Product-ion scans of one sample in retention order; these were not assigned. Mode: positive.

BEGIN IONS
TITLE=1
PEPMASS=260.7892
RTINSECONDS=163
70.0266 155
93.0068 65
95.0251 103
98.9418 999
110.0388 926
111.0438 126
112.0540 60
116.9540 244
130.9716 81
134.9701 120
138.9880 119
148.9856 63
156.0509 382
157.0008 230
158.9727 110
162.0772 195
166.0353 59
167.9593 214
176.9822 75
182.9836 786
185.9711 335
189.0894 65
194.9955 78
200.9964 779
207.1037 197
217.0902 89
232.1014 59
235.1006 269
END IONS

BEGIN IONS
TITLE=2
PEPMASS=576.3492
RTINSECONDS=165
70.0262 38
86.0595 18
110.0391 372
111.0424 22
116.0390 122
138.0382 76
178.1105 236
179.1163 18
183.1262 626
184.1294 99
206.1089 48
211.1235 619
212.1269 75
217.0988 18
223.1359 999
224.1385 149
229.1354 116
234.1048 23
251.1327 805
252.1364 112
324.2146 24
326.1951 341
327.2019 63
330.1775 18
439.2849 36
461.2826 129
462.2830 29
576.3476 118
END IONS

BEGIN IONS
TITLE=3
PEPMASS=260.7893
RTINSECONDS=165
70.0264 171
95.0268 110
98.9414 999
102.9333 78
110.0392 899
111.0429 85
112.0551 109
116.9545 511
134.9675 207
138.9900 90
139.9727 63
152.9806 99
156.0512 666
157.0009 218
158.9738 177
162.0772 279
166.0364 66
167.9587 198
176.9841 103
182.9841 839
185.9707 337
190.0741 63
194.9956 70
200.9958 969
207.1038 218
217.0877 158
235.1013 200
249.1285 88
END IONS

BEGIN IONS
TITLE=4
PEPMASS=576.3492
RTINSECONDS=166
70.0265 31
86.0605 38
110.0393 434
111.0430 23
116.0394 133
138.0374 90
178.1104 254
179.1139 23
183.1261 657
184.1297 102
206.1086 66
211.1241 731
212.1275 90
223.1362 999
224.1389 157
229.1366 120
230.1374 24
234.1058 33
251.1330 763
252.1374 114
324.2139 24
326.1951 274
327.2000 45
433.2916 24
439.2847 25
461.2817 112
462.2834 26
576.3467 102
END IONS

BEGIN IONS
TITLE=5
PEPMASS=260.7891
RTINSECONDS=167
70.0266 113
83.0230 70
93.0097 95
95.0255 91
98.9419 872
102.9338 90
110.0397 999
111.0444 110
112.0561 103
116.9544 350
130.9725 55
134.9691 58
138.9868 80
156.0505 438
157.0019 183
158.9758 118
162.0782 185
166.0358 53
167.9584 288
176.9826 58
182.9845 644
185.9717 253
194.9956 108
200.9962 945
207.1019 147
217.0896 73
232.1074 54
235.1011 243
END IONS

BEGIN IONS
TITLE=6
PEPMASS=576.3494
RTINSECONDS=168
70.0265 41
86.0598 24
110.0392 443
111.0426 23
116.0389 169
138.0384 100
166.0360 24
178.1107 260
179.1124 27
183.1262 698
184.1288 91
206.1085 65
211.1241 724
212.1272 111
223.1361 999
224.1389 121
229.1363 121
234.1060 41
251.1333 834
252.1365 125
324.2181 32
326.1950 293
327.1984 59
330.1813 25
439.2849 46
461.2820 101
462.2859 35
576.3489 127
END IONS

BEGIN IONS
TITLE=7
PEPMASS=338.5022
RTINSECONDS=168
70.0264 290
84.0435 149
110.0392 999
111.0431 105
112.0561 48
120.0507 48
129.0738 228
130.0565 134
134.9696 54
147.0864 143
148.9854 47
155.0656 56
156.0496 219
194.9783 87
197.9521 49
198.9713 82
203.1122 51
211.0965 70
217.1141 107
221.1208 50
226.1360 77
231.1038 113
235.1031 72
240.1107 48
244.1469 350
266.1451 113
274.1366 48
313.1765 60
END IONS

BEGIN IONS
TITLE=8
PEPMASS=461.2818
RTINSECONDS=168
70.0257 173
84.0448 207
104.0212 84
110.0393 999
112.9597 140
129.0734 161
130.9715 913
134.9668 123
136.9456 232
148.9847 515
166.0331 125
166.9978 209
173.1001 103
176.9654 207
183.1084 82
206.1052 174
210.0577 92
223.1359 600
224.9678 159
246.1438 101
249.1168 97
251.1325 328
331.9433 110
413.9628 94
455.9914 135
END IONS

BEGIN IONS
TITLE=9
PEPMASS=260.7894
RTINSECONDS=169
70.0266 214
95.0255 90
98.9412 680
102.9343 61
110.0389 999
111.0476 57
112.0553 94
116.9541 295
134.9679 189
138.9907 126
140.9828 54
156.0508 344
157.0025 172
157.0527 52
158.9733 49
162.0773 150
166.0349 71
167.9586 142
176.9855 111
182.9825 552
185.9703 293
194.9959 86
198.9709 62
200.9962 776
207.1025 96
217.0883 97
235.1001 241
253.1136 64
END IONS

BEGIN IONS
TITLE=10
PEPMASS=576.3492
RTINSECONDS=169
70.0260 30
86.0611 26
110.0390 466
111.0407 37
116.0394 178
138.0384 70
178.1100 270
179.1118 42
183.1264 759
184.1301 80
206.1089 68
211.1243 696
212.1276 88
223.1363 999
224.1400 150
229.1365 146
251.1333 721
252.1366 115
324.2182 29
325.2184 22
326.1948 307
327.1974 64
330.1820 26
348.1904 22
439.2859 27
461.2816 124
462.2838 31
576.3478 95
END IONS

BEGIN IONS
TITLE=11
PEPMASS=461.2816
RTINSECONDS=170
98.9415 208
110.0391 457
129.0738 239
130.9723 999
136.9465 256
140.9701 120
148.9849 789
150.9221 116
156.0567 110
166.9969 426
168.9367 106
170.9351 120
176.9676 141
176.9932 105
209.0048 141
223.1366 384
224.1411 148
224.9681 119
225.1455 103
231.1087 130
251.1328 236
287.9316 155
363.1589 101
393.9599 105
END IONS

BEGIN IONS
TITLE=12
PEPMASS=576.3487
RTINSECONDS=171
70.0256 93
86.0601 42
110.0395 497
111.0422 67
116.0399 147
138.0373 125
155.0539 25
166.0415 34
178.1105 280
183.1258 779
184.1300 87
206.1089 27
211.1239 671
212.1281 97
223.1360 999
224.1380 192
229.1348 175
230.1400 43
234.1065 42
235.1006 25
251.1339 729
252.1387 109
326.1950 252
327.1983 39
439.2831 38
461.2824 103
462.2827 30
576.3467 99
END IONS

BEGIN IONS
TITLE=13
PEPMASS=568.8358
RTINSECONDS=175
70.0258 67
72.0433 24
86.0621 23
115.0560 22
129.0730 77
133.0323 72
183.1261 30
198.1037 33
213.0667 144
214.0709 17
226.0995 229
227.1039 28
230.0951 999
231.0975 107
242.1326 20
243.1128 22
329.1676 46
339.1926 153
340.1985 39
356.2077 17
371.1849 25
422.2338 18
440.2423 23
468.2398 212
469.2461 64
553.3328 33
566.3699 17
567.3083 21
END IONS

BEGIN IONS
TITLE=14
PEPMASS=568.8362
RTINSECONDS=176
70.0261 98
84.0441 25
86.0607 29
115.0562 46
129.0722 102
133.0320 50
197.1070 24
198.1035 57
213.0670 142
226.1001 221
227.0977 35
228.1492 29
230.0950 999
231.0958 82
232.0983 22
243.1151 21
339.1900 179
356.2112 36
371.1872 24
399.1791 22
440.2476 67
451.2139 30
453.2772 28
468.2413 244
469.2404 65
485.2776 25
553.3351 26
567.3129 27
END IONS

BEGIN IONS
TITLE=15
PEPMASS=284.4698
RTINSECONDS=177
70.0257 198
83.0229 45
93.0109 65
95.0258 46
110.0388 999
111.0411 45
112.0544 84
115.0548 64
129.0729 51
138.0372 86
141.0749 37
143.0567 39
152.0431 50
156.0507 394
157.0542 40
162.0765 113
166.0356 64
169.0739 90
185.0804 94
194.0701 37
207.1031 115
211.0984 494
212.1010 55
217.0888 79
228.1261 133
231.1059 82
235.0997 277
253.1123 95
END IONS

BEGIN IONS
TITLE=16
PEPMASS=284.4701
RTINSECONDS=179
70.0260 178
83.0239 75
84.0446 30
93.0099 48
95.0250 37
110.0392 999
111.0421 77
112.0536 63
115.0550 46
138.0390 53
141.0741 41
152.0424 69
156.0505 496
157.0529 35
162.0773 99
166.0361 91
169.0744 94
185.0800 97
207.1039 99
211.0989 514
212.1020 60
217.0898 57
228.1274 111
231.1083 62
235.1013 288
236.1019 32
253.1128 105
266.1541 34
END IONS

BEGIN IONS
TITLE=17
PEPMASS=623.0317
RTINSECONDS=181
269.9200 60
274.9169 35
287.9338 49
289.9288 84
290.9143 54
291.9245 48
311.9354 42
329.9471 56
331.9420 149
333.9382 49
351.9492 101
352.9344 39
353.9458 54
373.9552 48
391.9674 51
393.9627 252
395.9582 50
413.9702 155
415.9662 143
455.9816 227
457.9785 69
475.9887 257
477.9851 400
478.9825 46
540.0037 999
541.0056 102
558.0148 335
623.0308 826
END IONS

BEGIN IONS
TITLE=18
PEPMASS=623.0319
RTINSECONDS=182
125.9612 43
269.9213 56
274.9188 41
287.9332 47
289.9285 95
290.9131 53
291.9260 52
311.9351 54
329.9468 41
331.9422 142
349.9537 39
351.9497 98
353.9454 57
373.9550 57
393.9627 279
395.9599 52
413.9696 183
415.9655 143
455.9814 224
457.9787 73
475.9895 238
477.9848 386
478.9798 49
540.0038 999
541.0052 102
558.0151 369
559.0178 40
623.0314 880
END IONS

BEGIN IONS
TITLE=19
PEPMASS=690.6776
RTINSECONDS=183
120.0498 284
195.0919 222
212.1205 109
226.1007 336
241.0954 79
269.0910 232
278.1362 122
295.1725 80
296.1463 171
323.1600 296
331.1489 541
363.1635 81
377.2108 149
380.1638 180
395.2203 141
397.1554 130
411.1831 80
428.2065 999
429.2071 294
485.2334 90
485.7373 83
526.2753 82
533.7607 105
622.0287 99
673.3349 137
673.8462 79
682.3486 103
683.3508 81
END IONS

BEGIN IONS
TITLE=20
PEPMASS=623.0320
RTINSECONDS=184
125.9616 45
269.9221 49
287.9331 43
289.9293 76
290.9128 54
291.9254 38
311.9356 35
329.9462 44
331.9419 132
333.9395 38
351.9500 104
353.9454 48
373.9557 51
393.9632 246
395.9600 37
413.9699 140
415.9656 131
455.9812 224
457.9786 75
475.9894 231
477.9849 399
478.9825 47
540.0033 999
541.0068 100
558.0148 305
623.0311 911
END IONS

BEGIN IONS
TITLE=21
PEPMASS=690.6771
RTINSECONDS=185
120.0503 230
195.0906 171
212.1181 119
217.0635 130
226.1029 176
229.1351 92
235.1002 81
269.0922 144
278.1388 128
296.1461 138
323.1604 246
331.1508 493
367.2277 81
377.2078 93
380.1595 150
380.6654 87
395.2219 209
397.1549 148
428.2064 999
429.2089 233
485.2342 150
485.7366 88
526.2663 133
632.8194 90
673.3421 156
674.3436 90
682.3471 142
682.8529 120
END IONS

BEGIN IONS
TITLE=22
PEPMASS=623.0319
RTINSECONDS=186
125.9612 52
269.9222 48
274.9167 41
287.9335 55
289.9295 87
290.9140 55
291.9247 50
329.9474 49
331.9424 153
333.9388 41
351.9494 116
352.9347 47
353.9457 55
373.9558 63
391.9664 41
393.9628 295
395.9579 54
413.9699 160
415.9656 157
455.9817 204
457.9778 59
475.9893 255
477.9854 391
478.9807 52
540.0035 999
541.0056 101
558.0145 366
623.0314 922
END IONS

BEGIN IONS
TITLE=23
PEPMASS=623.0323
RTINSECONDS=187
125.9615 39
269.9216 46
287.9355 47
289.9293 74
290.9146 52
291.9241 42
309.9391 39
311.9356 38
329.9465 45
331.9428 132
333.9380 38
351.9492 100
352.9338 38
353.9478 46
373.9561 46
393.9627 248
395.9577 38
413.9691 158
415.9652 133
455.9821 216
457.9780 59
475.9891 241
477.9849 409
478.9816 41
540.0037 999
541.0056 104
558.0146 326
623.0312 884
END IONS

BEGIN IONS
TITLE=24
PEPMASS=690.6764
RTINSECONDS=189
110.0401 110
120.0498 298
183.1251 141
212.1211 108
216.0766 128
217.0603 140
226.0991 300
229.1357 796
235.0996 120
251.1323 326
269.0895 203
278.1352 183
296.1469 101
323.1589 276
331.1481 466
380.1633 169
397.1580 205
428.2069 999
428.6908 105
429.2106 291
439.2866 216
461.2849 136
485.2352 162
533.7634 100
632.8144 130
633.3173 99
673.3392 112
682.3488 114
END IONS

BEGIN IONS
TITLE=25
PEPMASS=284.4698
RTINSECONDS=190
70.0264 112
83.0238 38
93.0108 64
95.0257 35
110.0390 999
111.0413 72
112.0553 72
115.0551 49
124.0567 38
138.0379 54
152.0424 50
156.0509 484
162.0768 115
166.0368 79
168.0884 35
169.0744 82
185.0804 76
207.1012 101
211.0983 473
212.1037 50
217.0880 66
228.1269 115
231.1088 92
232.1058 31
235.1000 290
236.1034 43
249.1250 42
253.1132 51
END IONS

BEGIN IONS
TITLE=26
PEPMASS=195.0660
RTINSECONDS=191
70.0259 61
70.9187 39
72.8994 67
82.0153 21
83.0236 96
90.9131 35
93.0098 20
98.0271 44
98.9414 28
108.9251 17
109.0059 43
110.0388 339
111.0247 27
111.0432 15
114.9146 28
123.0122 175
124.0812 32
132.9294 120
138.0380 999
139.0411 72
142.9266 47
148.9458 20
150.9420 111
153.0401 23
154.0475 59
169.1079 36
173.9575 16
195.0670 226
END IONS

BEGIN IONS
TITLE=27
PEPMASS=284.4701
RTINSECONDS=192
70.0255 135
83.0240 46
84.0440 29
95.0257 49
110.0392 999
112.0547 76
115.0557 49
138.0379 86
141.0759 28
152.0442 49
156.0512 452
157.0540 27
162.0766 85
166.0349 85
167.0681 26
169.0764 63
176.0945 27
185.0816 80
194.0711 32
207.1039 101
211.0986 401
212.1014 41
217.0899 88
228.1262 130
231.1058 82
235.1005 240
236.1015 38
253.1124 56
END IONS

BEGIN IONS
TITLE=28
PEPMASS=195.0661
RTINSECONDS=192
70.0256 35
70.9184 34
72.8998 21
83.0234 123
90.9117 26
93.0099 24
98.0250 19
98.9415 41
109.0063 33
110.0389 376
111.0222 20
111.0409 21
116.9561 19
123.0124 159
124.0215 19
124.0835 33
130.9320 25
132.9285 135
138.0377 999
139.0407 63
142.9243 39
150.9417 107
153.0394 18
154.0475 30
155.9470 20
156.0519 22
169.1098 28
195.0656 222
END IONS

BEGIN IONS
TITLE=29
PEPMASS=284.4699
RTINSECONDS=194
70.0264 151
83.0242 51
84.0440 39
93.0109 54
95.0268 51
110.0391 999
111.0424 73
112.0543 65
115.0557 84
129.0721 52
138.0379 72
141.0759 40
152.0461 47
156.0506 513
157.0823 43
162.0761 100
166.0352 67
169.0746 66
176.0944 45
185.0801 76
207.1013 120
211.0984 513
212.1003 43
217.0894 91
228.1263 147
231.1059 110
235.1003 310
253.1122 96
END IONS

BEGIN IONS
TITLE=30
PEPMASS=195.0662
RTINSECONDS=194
70.0257 61
70.9190 25
71.0294 16
72.8979 37
81.0079 18
83.0233 108
93.0088 17
98.0270 49
109.0080 37
110.0393 261
111.0436 35
116.9544 23
123.0132 177
124.0830 33
132.9296 79
135.0642 18
136.0202 31
138.0384 999
139.0401 70
142.9256 22
148.9443 30
150.9422 140
153.0406 27
154.0464 61
158.9781 20
169.1082 28
180.0782 19
195.0661 255
END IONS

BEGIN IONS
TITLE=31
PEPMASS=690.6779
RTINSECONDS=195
70.0266 169
104.0200 116
110.0415 110
120.0493 207
212.1151 117
217.0648 126
226.0971 210
229.1370 189
234.0895 126
235.0995 214
251.1329 126
269.0929 189
278.1348 220
296.1457 114
314.1230 171
323.1564 174
331.1515 489
363.1639 154
380.1689 146
395.2191 136
397.1551 164
428.2075 999
429.2048 222
471.2315 139
526.2683 132
622.0328 110
673.3458 128
682.3477 248
END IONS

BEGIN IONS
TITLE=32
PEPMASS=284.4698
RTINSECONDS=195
70.0271 141
83.0223 42
93.0101 37
95.0259 52
110.0389 999
111.0421 69
112.0544 58
115.0548 52
129.0743 31
138.0399 56
141.0748 34
152.0445 67
156.0504 497
162.0773 63
166.0364 74
169.0735 102
176.0943 38
185.0810 79
207.1031 84
211.0983 408
212.1019 39
217.0869 76
228.1267 111
231.1058 87
235.1008 306
236.1023 52
249.1265 42
253.1126 64
END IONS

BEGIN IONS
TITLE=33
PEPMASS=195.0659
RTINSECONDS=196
69.0045 35
70.0258 61
70.9190 40
72.8986 59
82.0152 18
83.0240 74
93.0100 23
95.0244 29
98.0262 38
98.9405 41
100.0413 24
109.0077 36
110.0394 350
111.0230 29
111.0416 28
116.9553 21
123.0117 103
124.0824 42
132.9289 111
138.0377 999
139.0397 57
142.9232 39
148.9452 40
150.9413 94
153.0391 18
154.0471 75
162.0768 20
195.0659 253
END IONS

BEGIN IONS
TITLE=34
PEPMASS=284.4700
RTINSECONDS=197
70.0262 132
83.0242 30
95.0261 43
110.0390 999
111.0400 37
112.0553 41
115.0563 37
138.0379 67
141.0754 37
152.0435 66
156.0509 409
157.0522 59
162.0770 97
166.0362 72
169.0742 68
176.0950 34
185.0814 71
194.0700 44
207.1034 125
211.0993 459
217.0899 40
228.1266 151
231.1045 70
232.1067 27
235.1008 291
236.1033 30
253.1138 71
266.1541 26
END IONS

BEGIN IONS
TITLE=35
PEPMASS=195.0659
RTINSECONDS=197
68.0100 17
70.0265 68
70.9189 19
72.0428 33
72.8982 67
82.0179 15
83.0244 88
92.9856 16
98.0270 31
98.9418 59
109.0063 39
110.0393 381
111.0446 25
111.9544 16
123.0125 105
124.0816 16
124.9827 15
132.9288 160
136.9841 18
138.0378 999
139.0420 51
142.9270 38
148.9478 31
150.9418 125
154.0475 70
156.0501 20
158.9817 20
195.0662 247
END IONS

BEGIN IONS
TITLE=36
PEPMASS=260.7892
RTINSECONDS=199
70.0257 251
83.0252 88
94.0164 54
95.0267 128
98.9413 532
104.0327 59
110.0387 999
111.0439 91
112.0554 149
116.9541 185
130.9719 51
134.9675 73
138.9880 122
156.0514 524
157.0001 142
158.9778 87
162.0762 303
166.0366 106
167.9574 187
182.9836 492
185.9711 233
190.0736 74
191.1075 65
200.9958 520
201.9995 59
207.1040 136
217.0905 77
235.1008 342
END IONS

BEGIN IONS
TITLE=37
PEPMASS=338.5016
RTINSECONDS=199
70.0253 252
84.0442 265
110.0398 999
111.0407 176
120.0504 114
122.0669 82
129.0733 348
147.0858 82
156.0509 242
176.0992 110
179.9409 86
182.0898 70
183.1252 77
197.9535 216
198.9665 77
200.9965 123
211.0951 134
212.1146 77
226.1095 78
226.1343 143
231.1045 208
235.1004 101
240.1141 74
244.1481 343
249.1200 92
266.1406 72
292.9671 77
313.1678 80
END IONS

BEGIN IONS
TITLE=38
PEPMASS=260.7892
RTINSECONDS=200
70.0263 167
83.0234 53
98.9412 508
104.0324 53
110.0392 999
111.0462 86
112.0550 134
113.0375 43
116.9540 128
130.9717 75
134.9702 61
138.9887 69
148.9841 66
156.0507 435
157.0017 67
162.0773 179
166.0363 63
167.9586 99
176.9839 65
182.9834 516
185.9708 159
200.9968 500
201.9992 46
207.1030 189
217.0870 85
235.0995 186
249.1299 70
253.1131 82
END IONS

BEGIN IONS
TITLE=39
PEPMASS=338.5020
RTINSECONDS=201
70.0269 201
84.0435 189
98.9417 174
101.9162 135
110.0395 999
111.0413 125
112.0536 143
115.0548 99
129.0721 210
147.0855 222
156.0494 352
168.0902 78
180.9580 79
182.9801 125
195.0890 86
197.9511 120
211.0958 171
215.9672 79
217.1122 100
226.1098 83
231.1042 280
235.0997 157
244.1462 249
245.1502 107
248.1345 86
266.1429 132
271.1646 81
292.9732 82
END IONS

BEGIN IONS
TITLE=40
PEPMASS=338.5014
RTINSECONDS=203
70.0257 282
84.0453 235
100.9698 78
101.9168 144
102.9367 79
110.0393 999
115.0571 80
120.0493 110
122.0668 70
129.0726 467
130.0569 110
138.0381 81
147.0856 138
156.0510 378
162.0738 70
179.9409 114
184.0879 80
184.9645 70
194.9790 74
198.9720 174
207.1012 70
217.1125 160
231.1070 323
235.1030 122
240.1104 140
244.1476 341
248.1352 72
266.1471 81
END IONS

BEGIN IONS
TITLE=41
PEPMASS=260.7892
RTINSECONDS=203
70.0259 160
93.0090 74
98.9414 547
102.9338 51
110.0389 999
111.0449 96
112.0562 91
116.9551 180
120.9460 61
130.9722 65
134.9663 98
138.9882 100
148.9844 53
156.0508 428
157.0028 73
157.0852 51
158.9725 64
162.0775 216
166.0373 81
167.9586 115
176.9839 80
182.9832 440
185.9698 180
200.9957 560
207.1044 76
235.1003 188
249.1295 92
253.1111 54
END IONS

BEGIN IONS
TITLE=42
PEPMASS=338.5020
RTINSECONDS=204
70.0256 231
84.0451 182
95.0249 79
101.9163 123
110.0390 999
112.0557 99
120.0500 121
129.0740 269
130.0560 151
147.0855 294
148.9867 92
156.0517 412
157.0814 114
176.0938 73
179.9411 70
195.9798 68
197.9536 148
211.0959 73
215.9666 85
217.1134 80
221.1254 82
226.1377 114
231.1093 223
235.1012 87
244.1479 434
266.1429 171
313.1770 70
335.2054 77
END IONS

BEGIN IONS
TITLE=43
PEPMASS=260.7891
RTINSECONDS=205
70.0267 140
93.0099 46
95.0252 85
98.9418 539
110.0391 999
111.0455 59
112.0554 88
116.9547 215
130.9725 66
134.9680 54
138.9873 75
139.0717 60
140.9876 51
156.0504 431
157.0013 131
162.0777 170
166.0374 79
167.9603 80
176.9812 44
182.9837 387
185.9715 160
191.1084 45
200.9955 519
201.9976 52
207.1036 132
217.0887 59
235.0998 196
253.1124 57
END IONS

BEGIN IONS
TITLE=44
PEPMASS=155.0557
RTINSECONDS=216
63.9588 269
70.0238 42
72.8983 243
74.8998 34
78.9840 999
82.0258 38
85.9660 34
90.9113 85
94.9751 55
132.9283 42
155.0548 50
END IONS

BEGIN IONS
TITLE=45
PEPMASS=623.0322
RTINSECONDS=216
125.9619 46
269.9221 57
274.9176 38
287.9338 45
289.9287 72
290.9128 46
291.9242 39
329.9475 45
331.9428 133
333.9377 35
351.9510 90
353.9455 53
373.9558 48
391.9676 36
393.9623 252
395.9600 46
413.9698 158
415.9645 150
455.9822 231
457.9756 73
475.9889 221
477.9848 380
478.9831 38
540.0036 999
541.0055 98
558.0134 333
559.0174 35
623.0312 898
END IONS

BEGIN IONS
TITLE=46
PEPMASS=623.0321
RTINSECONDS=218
125.9619 43
247.9151 37
269.9217 60
287.9341 56
289.9296 81
290.9143 55
291.9245 47
329.9468 49
331.9425 161
333.9368 56
351.9503 100
353.9465 52
373.9550 44
393.9628 276
395.9582 50
411.9732 36
413.9703 167
415.9655 153
455.9827 208
457.9782 67
475.9897 260
477.9843 424
478.9812 41
540.0037 999
541.0057 92
558.0143 312
559.0164 36
623.0311 896
END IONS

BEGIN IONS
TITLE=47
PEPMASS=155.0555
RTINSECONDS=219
62.9518 72
63.9591 207
70.0257 45
70.9191 61
72.8986 207
78.9837 999
94.9745 60
124.9807 56
127.0593 41
132.9317 50
150.9435 60
155.0526 41
END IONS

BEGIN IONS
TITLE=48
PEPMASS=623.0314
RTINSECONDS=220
125.9619 42
269.9221 48
287.9340 51
289.9292 88
290.9120 48
291.9245 43
311.9343 50
329.9465 60
331.9424 143
333.9373 41
351.9489 94
353.9453 50
373.9554 44
391.9663 40
393.9626 264
395.9568 53
413.9691 182
415.9658 138
455.9821 235
457.9795 72
475.9889 257
477.9842 437
478.9860 43
540.0037 999
541.0046 96
558.0145 335
559.0172 37
623.0314 880
END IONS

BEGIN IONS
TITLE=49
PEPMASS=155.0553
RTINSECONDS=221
63.9570 255
70.0270 58
72.8984 272
78.9841 999
82.0284 68
90.9120 82
100.9087 48
131.9470 52
136.0450 46
150.9424 84
END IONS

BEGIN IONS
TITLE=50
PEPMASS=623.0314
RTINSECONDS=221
125.9617 46
269.9232 48
287.9329 41
289.9289 74
290.9146 47
291.9247 47
311.9341 45
329.9466 52
331.9431 122
333.9370 53
349.9545 43
351.9497 106
352.9332 41
353.9460 53
373.9554 41
391.9643 42
393.9630 254
413.9692 178
415.9651 139
455.9822 222
457.9775 69
475.9881 222
477.9844 417
478.9831 41
540.0025 999
541.0059 101
558.0148 346
623.0311 890
END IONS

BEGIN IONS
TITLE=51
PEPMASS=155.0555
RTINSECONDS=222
63.9576 358
72.8985 219
78.9842 999
90.9130 76
132.9289 55
155.0553 55
END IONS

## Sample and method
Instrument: impact HD
Run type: blank
Dataset: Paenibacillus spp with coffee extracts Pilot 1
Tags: Paenibacillus, Coffee
MassIVE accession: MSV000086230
